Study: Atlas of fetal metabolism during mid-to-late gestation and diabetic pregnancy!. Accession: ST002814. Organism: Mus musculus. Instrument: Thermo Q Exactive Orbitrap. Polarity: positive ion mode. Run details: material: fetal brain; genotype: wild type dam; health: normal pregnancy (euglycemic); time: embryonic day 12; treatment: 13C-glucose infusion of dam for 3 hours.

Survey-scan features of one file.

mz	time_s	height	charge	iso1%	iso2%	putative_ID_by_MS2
322.2205	97	8.4e5	-	-	-
609.5171	97	6.7e5	-	-	-
678.5028	97	6.3e5	-	-	-
280.3887	97	6.1e5	-	-	-
83.0848	97	5.9e5	-	-	-
668.4603	97	5.3e5	-	-	-
568.5799	97	4.9e5	-	-	-
308.2932	97	4.6e5	-	-	-
444.3297	97	3.8e5	-	-	-
125.0957	97	3.7e5	-	-	-
452.5792	97	3.3e5	-	-	-
557.5018	97	3.1e5	-	-	-
128.1065	97	3.0e5	-	-	-
171.1007	97	3.0e5	-	-	-
81.1698	97	2.7e5	-	-	-
334.2324	97	2.5e5	-	-	-
280.2622	99	2.3e8	1	20	2
537.5328	99	2.3e7	1	38	6	C34H69N2O2+
297.2884	99	2.0e7	1	21	-
256.2621	99	1.6e7	1	19	1
296.2568	99	1.5e7	1	19	2
298.2724	99	1.5e7	1	21	-
404.2049	99	9.9e6	1	22	5	C22H30NO6+
263.2356	99	6.8e6	1	21	4	C18H31O+
282.3298	99	4.9e6	1	20	-
265.2512	99	3.6e6	1	24	-
387.1780	99	3.0e6	1	22	-
282.2211	99	2.8e6	1	19	-
282.4000	99	2.2e6	1	21	-
563.5943	99	2.0e6	-	-	-
563.6960	99	1.9e6	1	37	-
387.1910	99	1.5e6	-	-	-
308.2050	99	1.3e6	-	-	-
70.5687	99	1.2e6	-	-	-
153.0902	99	1.1e6	-	-	-
563.3892	99	1.1e6	-	-	-
198.1843	99	8.8e5	-	-	-
140.8852	99	8.6e5	-	-	-
142.1220	99	8.2e5	-	-	-
746.6014	99	7.3e5	1	67	-
334.2488	99	6.9e5	-	-	-
595.5379	99	5.6e5	-	-	-
650.4359	99	5.6e5	-	-	-
718.5706	99	4.8e5	-	-	-
212.1998	99	4.6e5	-	-	-
91.2857	99	4.2e5	-	-	-
273.2890	99	4.1e5	-	-	-
561.6791	99	3.7e5	-	-	-
141.1362	99	3.7e5	-	-	-
452.2773	99	3.6e5	-	-	-
107.0852	99	3.5e5	-	-	-
118.0647	99	3.1e5	-	-	-
240.2308	99	2.6e5	-	-	-
81.0689	99	2.5e5	-	-	-
332.2330	99	2.5e5	-	-	-
155.0685	99	2.5e5	-	-	-
278.2466	102	3.1e7	1	19	5
294.2411	102	1.0e7	1	19	3
316.3192	102	4.0e6	1	21	-
316.2829	102	3.0e6	1	21	-
312.2515	102	2.7e6	1	21	-	C18H34NO3+
314.2672	102	2.5e6	1	18	-
535.5175	102	1.8e6	1	45	-
310.2359	102	1.8e6	1	16	-
280.3140	102	1.7e6	1	22	53
245.2251	102	1.6e6	-	-	-
404.2175	102	1.4e6	-	-	-
295.2726	102	1.4e6	1	20	-
419.1679	102	1.3e6	-	-	-
228.2310	102	1.2e6	-	-	-
200.1999	102	1.2e6	-	-	-
270.2413	102	1.1e6	-	-	-
328.2463	102	1.0e6	-	-	-
325.2468	102	9.9e5	-	-	-
280.2065	102	9.1e5	-	-	-
292.2255	102	9.1e5	-	-	-
420.1993	102	8.5e5	1	31	-
261.2200	102	7.6e5	-	-	-
436.1943	102	7.1e5	-	-	-
403.1729	102	6.6e5	-	-	-
341.2417	102	6.6e5	-	-	-
357.2363	102	6.1e5	-	-	-
184.1687	102	5.8e5	-	-	-
540.5509	102	5.1e5	-	-	-
329.2781	102	4.9e5	-	-	-
326.2308	102	4.7e5	-	-	-
577.5278	102	4.6e5	-	-	-
280.2827	102	4.6e5	-	-	-
70.0649	102	4.1e5	-	-	-
778.5708	102	3.8e5	-	-	-
401.1574	102	3.8e5	-	-	-
395.2980	102	3.7e5	-	-	-
345.2729	102	3.4e5	-	-	-
488.3561	102	3.3e5	-	-	-
224.1998	102	3.1e5	-	-	-
375.2470	102	3.1e5	-	-	-
291.2417	102	3.0e5	-	-	-
526.2898	102	3.0e5	-	-	-
272.2570	102	2.8e5	-	-	-
135.1162	102	2.6e5	-	-	-
288.2880	105	1.5e7	1	18	2
258.2779	105	7.1e6	1	16	-
524.3684	105	1.7e6	1	33	-
579.5425	105	1.5e6	1	34	-
509.5014	105	1.3e6	1	32	-
276.2310	105	1.1e6	-	-	-
203.1381	105	1.1e6	-	-	-
279.0922	105	1.1e6	1	22	-
481.4707	105	9.6e5	1	39	-
282.3396	105	9.6e5	-	-	-
330.2619	105	9.3e5	-	-	-
320.2543	105	9.3e5	-	-	-
282.2471	105	8.0e5	-	-	-
522.3529	105	7.5e5	-	-	-
308.2202	105	7.3e5	-	-	-
283.1160	105	6.2e5	-	-	-
300.2882	105	5.9e5	-	-	-
502.2913	105	4.9e5	-	-	-
400.3400	105	4.3e5	-	-	-
72.0437	105	4.2e5	-	-	-
326.2514	105	3.9e5	-	-	-
360.1999	105	3.8e5	-	-	-
318.2386	105	3.5e5	-	-	-
242.1738	105	3.5e5	-	-	-
290.2095	105	2.8e5	-	-	-
70.8196	105	2.7e5	-	-	-
280.2326	105	2.4e5	-	-	-
496.3370	108	4.0e6	1	32	7	LPC 16:0, C24H50NO7P [M+H]+
163.1321	108	1.8e6	-	-	-
212.1635	108	1.4e6	1	15	-
186.1480	108	1.0e6	-	-	-
198.1480	108	7.7e5	-	-	-
309.2253	108	7.5e5	-	-	-
511.5170	108	6.4e5	-	-	-
329.3144	108	5.5e5	-	-	-
257.2213	108	5.3e5	-	-	-
200.1635	108	5.1e5	-	-	-
180.1585	108	5.0e5	-	-	-
341.3143	108	4.7e5	-	-	-
520.3370	108	4.3e5	-	-	-
251.1842	108	4.1e5	-	-	-
196.1687	108	4.0e5	-	-	-
244.1899	108	3.1e5	-	-	-
91.2863	108	3.0e5	-	-	-
563.6772	108	2.5e5	-	-	-
172.1324	111	2.0e7	1	9	-	C9H18NO2+
230.2468	111	1.5e7	1	16	-
282.2279	111	2.9e6	1	20	-
155.1059	111	1.4e6	-	-	-
182.1532	111	6.9e5	-	-	-
210.1479	111	5.3e5	-	-	-
264.2077	111	4.2e5	-	-	-
494.3214	111	3.6e5	-	-	-
199.1432	111	3.6e5	-	-	-
228.1947	111	3.5e5	-	-	-
454.2907	111	3.4e5	-	-	-
210.1843	111	3.0e5	-	-	-
247.2334	111	2.8e5	-	-	-
241.1898	114	3.1e6	1	17	-
229.1900	114	1.8e6	1	11	-
301.2833	114	1.7e6	-	-	-
135.1010	114	1.2e6	-	-	-
109.1010	114	9.9e5	-	-	-
170.1532	114	5.8e5	-	-	-
453.4029	114	5.0e5	-	-	-
343.2936	114	4.5e5	-	-	-
221.1637	114	3.2e5	-	-	-
603.3389	116	4.3e6	1	32	-
302.1944	116	2.2e6	-	-	-
158.1168	116	2.0e6	-	-	-
290.1944	116	1.0e6	-	-	-
215.1744	116	7.8e5	-	-	-
228.1584	116	7.2e5	-	-	-
190.1430	116	7.2e5	-	-	-
221.1687	116	7.0e5	-	-	-
282.3121	116	6.1e5	-	-	-
173.1164	116	3.2e5	-	-	-
192.1586	119	2.0e8	1	10	1	Triisopropanolamine, C9H21NO3 [M+H]+
201.1587	119	8.8e7	1	10	-
275.1410	119	1.0e7	-	-	-	C12H23N2O3S+
184.1324	119	6.6e6	-	-	-	C10H18NO2+
256.1295	119	2.4e6	-	-	-
174.1481	119	2.2e6	-	-	-
617.3183	119	1.3e6	-	-	-
156.1376	119	1.3e6	-	-	-
193.1555	119	6.7e5	-	-	-
216.1585	119	5.6e5	-	-	-
202.1429	119	5.6e5	-	-	-
244.1533	119	4.4e5	-	-	-
167.1058	119	3.8e5	-	-	-
276.1793	119	3.3e5	-	-	-
185.1163	119	3.1e5	-	-	-
239.1477	119	2.9e5	-	-	-
218.1548	119	2.6e5	-	-	-
247.1653	122	1.5e6	-	-	-
223.1405	122	1.5e6	-	-	-
282.4007	122	7.4e5	1	22	-
563.1906	122	3.5e5	-	-	-
283.1530	122	3.1e5	-	-	-
200.1444	122	2.9e5	-	-	-
143.1060	122	2.7e5	-	-	-
218.1376	122	2.6e5	-	-	-
275.1949	122	2.5e5	-	-	-
187.1433	125	1.1e6	-	-	-
282.3233	125	1.0e6	1	25	-
313.3195	125	3.4e5	-	-	-
124.0865	125	2.5e5	-	-	-
304.2592	128	9.5e5	-	-	-
192.1853	128	3.4e5	-	-	-
302.2439	128	3.1e5	-	-	-
327.3352	128	2.8e5	-	-	-
198.0517	131	4.6e6	1	5	-
181.0252	131	2.6e6	1	7	-
118.0860	131	7.8e5	-	-	-
462.2955	131	6.3e5	1	21	-
222.0515	131	4.6e5	-	-	-
151.0958	131	3.5e5	-	-	-
208.1534	137	1.2e6	1	10	-	C9H22NO4+
342.3095	137	3.2e5	-	-	-
298.0952	143	2.2e6	1	14	6
282.2937	143	8.5e5	-	-	-
282.2303	149	4.3e5	-	-	-
144.9815	152	2.7e5	-	-	-
123.0549	156	4.4e6	1	6	-	C6H6N2O [M+H]+
202.1792	156	8.0e5	1	12	-
244.2623	159	3.6e5	1	19	-
188.1273	162	3.7e6	1	10	-
246.1687	162	7.8e5	1	13	-
153.0651	162	6.7e5	1	7	-
190.1064	162	2.8e5	1	11	-	C8H16NO4+
156.1012	165	3.1e5	-	-	-
174.1117	171	4.7e5	-	-	-
232.1533	180	6.2e6	1	19	29	C11H22NO4+
168.0648	180	3.7e5	1	9	-
385.3403	180	3.5e5	1	24	-
134.0806	193	3.1e5	-	-	-
242.0986	199	8.8e5	1	10	-
150.1118	199	4.1e5	1	6	-
220.1169	209	9.2e6	1	10	1	pantothenic acid, C9H17NO5 [M+H]+
268.1026	209	1.2e6	1	13	3	C10H14N5O4+
134.0265	209	7.2e5	-	-	-
239.1378	209	4.6e5	-	-	-	C12H19N2O3+
136.0612	221	2.8e6	1	7	-
132.0650	221	9.6e5	1	8	5	C5H10NO3+
144.0649	221	3.3e5	-	-	-
218.1376	228	1.7e6	1	20	4
114.0660	234	4.6e6	1	4	-
158.1169	237	1.8e6	1	8	-	C8H16NO2+
166.0855	241	2.4e7	1	10	-	C9H12NO2+
120.0805	241	2.8e6	1	8	1
377.1719	241	3.6e5	1	21	-
226.0811	241	3.2e5	1	10	-
114.0549	241	3.1e5	1	8	6
166.0722	244	3.9e5	1	8	-
184.1171	247	2.6e5	1	6	-
104.0706	250	1.1e6	-	-	-
362.0838	250	2.5e5	1	15	5
137.0802	253	1.8e6	1	5	-
118.0860	253	7.9e5	-	-	-	C5H12NO2+
154.1067	253	6.4e5	1	5	-
88.0758	257	1.4e6	1	5	-
137.0452	263	4.1e6	1	7	-
262.1634	263	3.6e5	1	13	-
168.0759	263	3.2e5	1	7	-
240.1078	263	2.7e5	1	11	-
132.1013	267	2.7e7	1	7	-
144.1012	267	5.3e6	1	8	-	C7H14NO2+
268.1389	267	1.2e6	1	13	-
228.0966	267	4.6e5	1	13	-
343.1877	267	3.6e5	1	16	-
219.0963	267	2.6e5	1	26	16
209.0909	270	2.1e6	1	10	-	Kynurenine, C10H12N2O3 [M+H]+
162.0753	270	1.2e6	1	17	16	Glutamic acid gamma methyl ester, C6H11NO4 [M+H]+
86.0966	270	8.5e5	-	-	-
159.0270	270	2.7e5	1	8	-
204.1560	273	4.6e5	1	10	14
204.0927	273	3.6e5	-	-	-
76.0760	273	3.1e5	-	-	-
132.1188	273	2.4e5	-	-	-
204.1320	277	4.8e5	1	18	25
204.1300	277	3.6e5	1	24	22
204.0454	277	2.9e5	1	15	23
204.1220	280	7.5e7	1	16	22	C9H18NO4+
121.0716	280	3.0e6	1	6	-
132.0844	280	2.6e5	-	-	-
133.0312	286	1.1e6	1	8	-
118.0816	286	8.4e5	1	4	4
204.1522	286	5.1e5	1	15	21
118.0733	286	4.7e5	1	15	-
118.1197	289	8.0e5	1	6	-
118.0529	289	4.3e5	1	9	-
112.0504	289	4.1e5	1	10	-
118.0916	289	3.3e5	1	15	51
118.0683	289	3.1e5	-	-	-
118.0859	293	1.3e8	1	0	-
150.0576	293	2.2e7	1	0	4	Methionine, C5H11NO2S [M+H]+
119.0892	293	7.3e6	1	2	-
151.0609	293	1.5e6	1	5	5
234.0758	293	7.9e5	-	-	-
235.1639	293	5.0e5	1	10	-
189.0861	293	3.9e5	1	14	8	Aceglutamide, C7H12N2O4 [M+H]+
104.0528	293	2.9e5	-	-	-
248.1479	296	3.3e6	1	15	11	CAR 4:0;O, C11H21NO5 [M+H]+
118.0903	296	1.0e6	1	5	54
118.0894	296	9.7e5	1	5	55
118.0517	296	8.4e5	1	5	-
118.1209	296	6.3e5	1	7	-
361.1440	296	3.5e5	1	14	8
118.1034	299	3.8e5	1	10	-
227.0779	299	3.1e5	1	14	-
118.0997	302	1.1e6	-	-	-
148.0597	302	5.3e5	1	7	27
205.0961	305	5.5e6	1	11	-	C11H13N2O2+
188.0697	305	1.9e6	1	14	-
118.0722	305	1.1e6	-	-	-
416.1825	305	3.6e5	1	19	-
409.1846	305	2.4e5	1	24	-
138.0543	311	2.4e6	1	7	-
405.1398	311	5.2e5	1	18	-
350.1012	311	5.1e5	1	11	-
118.0731	311	4.1e5	-	-	-
315.1565	311	3.8e5	1	14	-
157.0600	311	3.5e5	1	7	-
332.1448	311	3.3e5	1	11	-
201.0513	314	4.4e6	1	6	1
434.1195	314	3.3e5	1	13	-
423.0766	314	3.2e5	1	12	-
218.0776	314	2.6e5	-	-	-
401.0948	314	2.4e5	1	13	-
223.0329	317	8.7e5	1	6	-
304.1137	317	3.9e5	1	11	-
134.1169	321	2.4e6	1	6	-
148.0961	324	1.9e6	1	6	-	C6H14NO3+
244.0915	324	1.0e6	1	10	2
318.1293	324	7.4e5	1	12	-
175.0705	324	3.8e5	1	11	5
104.0705	330	1.8e6	1	5	-
329.1720	330	4.5e5	1	12	5
72.0811	333	7.6e5	1	4	-
173.0912	333	4.2e5	1	8	-
130.0857	337	3.8e6	1	8	1	C6H12NO2+
282.1180	337	4.2e5	1	13	-
170.0915	340	3.1e6	1	7	-	C7H12N3O2+
152.0559	340	5.7e5	1	8	-
116.0703	343	4.8e7	-	-	-
116.0702	349	1.8e8	1	7	2
116.0574	353	1.7e6	1	6	2
116.0746	353	1.3e6	-	-	-
70.0655	353	1.3e6	1	7	3
116.0754	353	5.6e5	-	-	-
116.1044	353	5.3e5	1	11	-
133.0601	353	5.3e5	-	-	-
160.0960	353	3.2e5	1	13	-	C7H14NO3+
116.0770	353	2.8e5	-	-	-
189.1223	353	2.6e5	1	12	-
231.1326	356	4.2e6	1	12	4	C10H19N2O4+
116.0842	356	2.0e6	1	7	-
116.0558	356	1.5e6	1	7	3
116.0370	356	1.0e6	1	7	-
117.0674	356	7.7e5	-	-	-
138.0518	356	6.3e5	-	-	-
250.0495	356	2.6e5	-	-	-
117.0735	359	1.4e7	1	7	5
116.0668	359	3.3e6	1	8	29
327.1563	359	2.5e6	1	13	5
116.0658	359	1.9e6	1	14	2
116.0734	359	1.0e6	1	11	94
116.1029	359	8.1e5	1	8	-
116.0645	359	7.9e5	1	6	5
116.0615	359	6.3e5	1	8	6
116.0536	359	4.6e5	-	-	-
116.0785	359	4.3e5	-	-	-
136.0750	359	3.6e5	-	-	-
165.0538	359	3.0e5	-	-	-
272.0782	359	3.0e5	1	13	-
182.0803	362	3.8e6	1	10	-	Tyrosine, C9H11NO3 [M+H]+
116.0374	362	1.2e6	1	6	-
198.0879	362	4.3e5	-	-	-
116.0866	362	3.8e5	-	-	-
116.0833	366	1.6e6	-	-	-
146.0804	366	6.4e5	-	-	-	C6H12NO3+
162.0874	366	5.7e5	-	-	-
161.0911	366	2.4e5	-	-	-
162.1116	369	1.3e8	-	-	-
166.0522	369	1.3e6	1	6	6	Methionine sulfoxide, C5H11NO3S [M+H]+
116.0582	369	6.6e5	1	15	-
143.0808	369	5.0e5	-	-	-
116.0627	369	3.5e5	-	-	-
117.0738	372	5.8e6	-	-	-
70.0655	372	8.3e5	-	-	-
162.1025	372	6.7e5	-	-	-
162.0968	372	5.7e5	1	8	-
160.1387	372	2.6e5	-	-	-
122.0807	375	1.2e7	1	4	-
162.1045	375	1.7e6	-	-	-
333.1669	375	1.7e6	1	11	5
163.1088	375	8.1e5	-	-	-
162.1252	375	6.2e5	-	-	-
162.0835	375	5.1e5	-	-	-
160.1256	375	3.8e5	-	-	-
